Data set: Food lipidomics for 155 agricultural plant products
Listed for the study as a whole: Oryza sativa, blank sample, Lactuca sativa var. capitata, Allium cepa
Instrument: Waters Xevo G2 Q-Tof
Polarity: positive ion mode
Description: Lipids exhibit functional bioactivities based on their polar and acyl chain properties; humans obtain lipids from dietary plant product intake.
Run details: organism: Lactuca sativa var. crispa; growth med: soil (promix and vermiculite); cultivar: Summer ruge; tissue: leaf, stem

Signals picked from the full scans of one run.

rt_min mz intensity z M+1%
8.95 1249.077 4.4e2 - -
8.96 149.932 1.0e3 - -
8.96 889.541 7.7e2 - -
8.96 693.609 7.5e2 - -
8.96 830.710 4.0e2 - -
8.96 427.384 3.7e2 - -
8.96 782.547 3.7e2 - -
8.96 784.595 7.3e2 - -
8.96 706.630 6.9e2 - -
8.96 689.493 4.9e2 - -
8.96 978.847 3.8e2 - -
8.97 840.780 5.8e2 - -
8.97 904.819 7.3e2 - -
8.97 953.831 7.2e2 - -
8.97 188.958 6.8e2 - -
8.97 871.581 1.2e3 - -
8.97 879.605 1.1e3 - -
8.97 952.814 5.4e2 - -
8.97 694.651 4.9e2 - -
8.97 864.806 4.5e2 1 69
8.97 562.518 4.5e2 - -
8.97 873.567 3.6e2 - -
8.97 830.686 3.2e2 - -
8.97 563.528 3.2e2 - -
8.98 675.600 1.0e3 - -
8.98 979.842 7.1e2 - -
8.98 693.428 5.8e2 - -
8.98 241.204 4.4e2 - -
8.98 717.529 3.5e2 - -
8.98 128.108 3.4e2 - -
8.98 715.515 5.0e2 - -
8.98 759.567 4.1e2 - -
8.98 839.778 3.5e2 - -
8.98 167.037 3.3e2 - -
8.99 979.873 5.8e2 - -
8.99 188.952 3.9e2 - -
8.99 1249.100 3.5e2 - -
8.99 734.668 7.0e2 1 33
8.99 882.610 6.7e2 - -
8.99 688.479 5.2e2 - -
8.99 547.502 4.2e2 - -
8.99 676.608 4.2e2 - -
8.99 804.767 3.6e2 - -
9.00 714.502 1.3e3 - -
9.00 712.488 1.1e3 - -
9.00 398.390 8.8e2 - -
9.00 978.862 5.4e2 - -
9.00 892.519 4.6e2 - -
9.00 398.378 1.1e3 - -
9.00 395.369 6.9e2 - -
9.00 978.845 6.7e2 - -
9.00 691.497 6.4e2 - -
9.00 1368.227 4.6e2 - -
9.00 796.691 3.9e2 1 54
9.00 839.798 3.2e2 - -
9.01 563.541 6.6e2 - -
9.01 338.348 6.0e2 - -
9.01 691.483 4.4e2 - -
9.01 865.776 3.5e2 - -
9.01 829.694 3.3e2 - -
9.01 881.610 9.3e2 1 55
9.01 879.616 8.6e2 - -
9.01 183.151 5.7e2 - -
9.01 795.689 4.4e2 - -
9.01 327.313 4.9e2 - -
9.01 392.292 4.7e2 - -
9.01 719.465 3.4e2 - -
9.02 391.283 1.3e3 - -
9.02 695.476 5.2e2 - -
9.02 733.645 4.8e2 - -
9.02 170.130 8.1e2 - -
9.02 1264.090 3.4e2 - -
9.03 881.590 7.8e2 - -
9.03 860.788 4.6e2 - -
9.03 575.504 4.2e2 - -
9.03 149.024 8.6e2 - -
9.03 392.284 4.1e2 - -
9.03 879.577 3.7e2 - -
9.04 241.199 6.1e2 - -
9.04 734.686 5.5e2 - -
9.04 706.643 5.4e2 - -
9.04 688.495 4.5e2 - -
9.04 882.803 3.1e2 - -
9.04 694.646 6.0e2 - -
9.04 864.795 5.5e2 - -
9.04 169.135 5.3e2 - -
9.04 978.872 3.6e2 - -
9.04 695.460 3.6e2 - -
9.05 1022.884 1.2e3 1 46
9.05 149.933 1.1e3 - -
9.05 780.544 4.4e2 - -
9.05 873.565 3.3e2 - -
9.05 784.547 4.6e2 - -
9.05 780.787 4.0e2 - -
9.05 966.835 3.7e2 - -
9.07 171.150 4.5e2 - -
9.07 763.748 4.1e2 - -
9.07 535.424 3.3e2 - -
9.07 391.284 1.4e3 - -
9.07 872.578 1.1e3 - -
